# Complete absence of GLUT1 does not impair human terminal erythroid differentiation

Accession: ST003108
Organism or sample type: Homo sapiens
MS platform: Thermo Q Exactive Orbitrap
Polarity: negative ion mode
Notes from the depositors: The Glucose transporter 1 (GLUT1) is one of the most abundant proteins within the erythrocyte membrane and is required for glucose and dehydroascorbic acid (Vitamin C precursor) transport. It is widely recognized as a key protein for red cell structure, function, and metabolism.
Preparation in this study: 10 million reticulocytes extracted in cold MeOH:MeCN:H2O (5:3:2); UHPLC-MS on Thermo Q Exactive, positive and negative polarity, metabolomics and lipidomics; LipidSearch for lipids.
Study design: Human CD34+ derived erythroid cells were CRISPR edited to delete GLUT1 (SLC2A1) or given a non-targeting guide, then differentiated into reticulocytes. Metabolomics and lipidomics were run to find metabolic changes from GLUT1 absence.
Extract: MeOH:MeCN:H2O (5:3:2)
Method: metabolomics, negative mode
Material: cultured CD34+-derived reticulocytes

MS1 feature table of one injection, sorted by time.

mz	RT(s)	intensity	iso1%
275.0361	121	4.7e4	-
249.1858	121	3.6e4	-
816.5763	121	2.8e4	64
821.5663	121	2.7e4	68
74.9880	121	2.6e4	-
760.5131	121	2.3e4	47
207.1383	121	2.2e4	-
778.5600	121	2.1e4	67
277.0331	121	1.9e4	-
762.5663	121	1.7e4	-
664.3827	121	1.5e4	-
269.1392	121	1.3e4	-
847.5822	121	1.2e4	-
421.2624	121	9.6e3	-
758.4978	121	8.7e3	-
765.5264	121	7.5e3	-
249.1126	121	5.3e4	-
745.5518	121	5.1e4	43
910.4540	121	4.8e4	61
796.5127	121	2.8e4	43
251.1647	121	2.6e4	-
283.1914	121	1.3e4	-
888.5742	121	1.3e4	-
863.5620	121	1.2e4	-
854.4969	121	1.2e4	-
807.5857	121	1.1e4	-
417.2676	121	9.9e3	-
741.5263	121	9.9e3	-
371.1381	121	8.7e3	-
155.1065	121	8.0e3	-
770.5698	121	6.9e3	-
503.1079	121	4.4e3	-
177.0908	121	2.7e4	-
495.1687	122	3.1e4	-
463.2311	122	3.0e4	-
135.0655	122	2.0e4	-
441.2497	122	1.6e4	-
87.0429	122	6.7e3	-
343.2307	122	6.4e3	-
197.1538	122	5.5e4	-
505.3355	122	3.2e4	-
861.5489	122	1.8e4	-
287.1861	122	1.7e4	-
933.5333	122	1.1e4	56
815.5584	122	8.1e3	-
373.0451	122	7.7e3	-
406.2702	122	7.6e3	-
747.5592	122	6.1e3	-
479.3196	123	5.9e4	-
243.1961	123	3.8e4	-
219.1747	123	1.7e4	-
154.0622	123	1.7e4	-
411.2378	123	1.5e4	-
383.1744	123	1.4e4	-
447.0635	123	1.1e4	-
844.6058	123	1.1e4	-
225.0071	123	8.3e3	-
358.2494	123	4.4e3	-
258.0517	123	3.6e4	-
191.1068	123	3.1e4	-
219.1020	123	2.0e4	-
873.5132	123	2.0e4	79
243.0844	123	1.2e4	-
267.1135	124	3.4e4	-
405.2674	124	2.3e4	-
899.5291	124	1.2e4	-
380.2805	124	8.1e3	-
593.3722	124	4.3e3	-
389.0763	124	5.6e4	-
285.2068	124	4.0e4	-
222.0765	124	3.1e4	-
209.1539	124	2.3e4	-
417.3401	124	1.0e4	-
169.1222	124	9.7e3	-
378.2932	124	9.4e3	-
341.2513	124	7.4e3	-
158.9743	124	5.9e3	-
404.3276	124	5.8e3	-
597.3680	124	4.7e3	-
856.6072	124	4.5e3	-
241.1805	125	5.7e4	19
487.4180	125	4.0e4	-
167.1429	125	1.9e4	-
261.1489	125	1.8e4	-
750.5382	125	9.6e3	-
641.5731	125	8.2e3	-
150.8882	125	6.8e4	-
311.2230	125	2.6e4	-
403.2518	125	2.3e4	-
862.5569	125	2.1e4	-
362.1582	125	2.0e4	-
367.1599	125	2.0e4	-
165.0181	125	1.0e4	-
233.1903	125	5.0e4	-
751.5727	125	4.4e4	-
217.1592	125	4.1e4	-
253.1808	125	3.5e4	-
685.9638	125	3.2e4	-
175.1119	125	2.8e4	-
697.4628	125	1.5e4	-
728.5588	125	1.5e4	-
221.0814	125	1.2e4	-
578.3543	126	5.9e4	-
661.3627	126	5.2e4	48
243.1599	126	4.8e4	-
194.9048	126	4.5e4	-
877.5442	126	4.2e4	-
366.1651	126	4.0e4	-
291.1597	126	4.0e4	-
510.3635	126	3.8e4	-
724.4862	126	3.5e4	-
698.9714	126	3.3e4	-
69.4204	126	3.2e4	-
710.4703	126	2.5e4	-
919.7595	126	2.5e4	-
232.1830	126	2.0e4	-
817.5029	126	1.8e4	-
113.0229	126	1.6e4	-
684.4540	126	1.1e4	-
185.0808	126	9.5e3	-
339.1683	126	5.4e4	-
315.1360	126	3.0e4	-
714.5075	126	2.4e4	-
359.1836	126	1.7e4	-
794.5462	126	1.7e4	-
299.1619	126	1.6e4	-
180.0324	126	1.2e4	-
378.1322	126	8.6e3	-
173.0807	126	6.5e3	-
316.9076	126	3.5e4	-
318.9041	126	3.1e4	-
443.1411	126	3.0e4	-
361.1420	126	2.9e4	-
722.5124	126	2.5e4	61
257.2116	126	1.9e4	-
768.5457	126	1.8e4	-
719.5343	126	1.1e4	-
181.1586	127	3.0e4	-
289.0866	127	8.8e3	-
190.0989	127	4.9e4	-
118.8982	127	2.2e4	-
843.5179	127	1.6e4	-
377.2330	127	1.4e4	-
289.1807	127	4.5e4	-
323.1862	127	3.7e4	-
301.0406	127	3.3e4	-
315.2535	127	2.4e4	-
150.0079	127	1.1e4	-
403.3063	127	1.1e4	-
94.9791	127	1.0e4	-
429.1800	127	9.1e3	-
297.2795	127	8.6e3	-
257.1754	128	6.5e4	-
339.1810	128	4.1e4	-
379.2155	128	3.4e4	-
75.9887	128	3.0e4	-
373.0448	128	2.2e4	-
524.2775	128	2.1e4	-
76.9859	128	1.9e4	-
351.0723	128	1.7e4	-
279.1597	128	2.9e4	-
793.5015	128	1.4e4	-
267.1963	128	1.2e4	-
790.5959	128	9.4e3	-
759.5649	128	7.8e3	-
219.1748	128	1.6e4	-
819.5183	129	4.0e4	39
513.2368	129	2.2e4	34
383.1745	129	1.2e4	-
870.5370	129	7.7e3	-
443.1938	129	7.6e3	-
241.0384	129	6.3e4	-
501.4341	129	5.8e4	44
224.0313	129	3.5e4	-
239.1647	129	3.1e4	-
207.1382	129	2.4e4	-
393.2645	129	2.1e4	-
477.3431	129	1.7e4	-
526.0903	129	1.5e4	-
225.0069	129	1.4e4	-
501.0685	129	1.3e4	-
372.0657	129	1.3e4	-
373.0626	129	6.5e3	-
847.5841	129	6.1e3	-
764.5799	129	5.4e3	-
167.0189	130	4.6e4	-
445.0842	130	2.5e4	-
845.5335	130	1.7e4	52
769.5024	130	1.3e4	71
407.2825	130	9.4e3	-
358.2492	130	6.3e3	-
715.5108	130	6.1e3	-
733.5508	130	5.9e3	-
279.2326	130	5.7e3	-
295.2274	130	6.8e4	20
183.1379	130	1.8e4	-
341.2515	130	7.5e3	-
219.0869	130	7.0e3	-
857.5181	131	6.5e4	54
339.2357	131	3.3e4	-
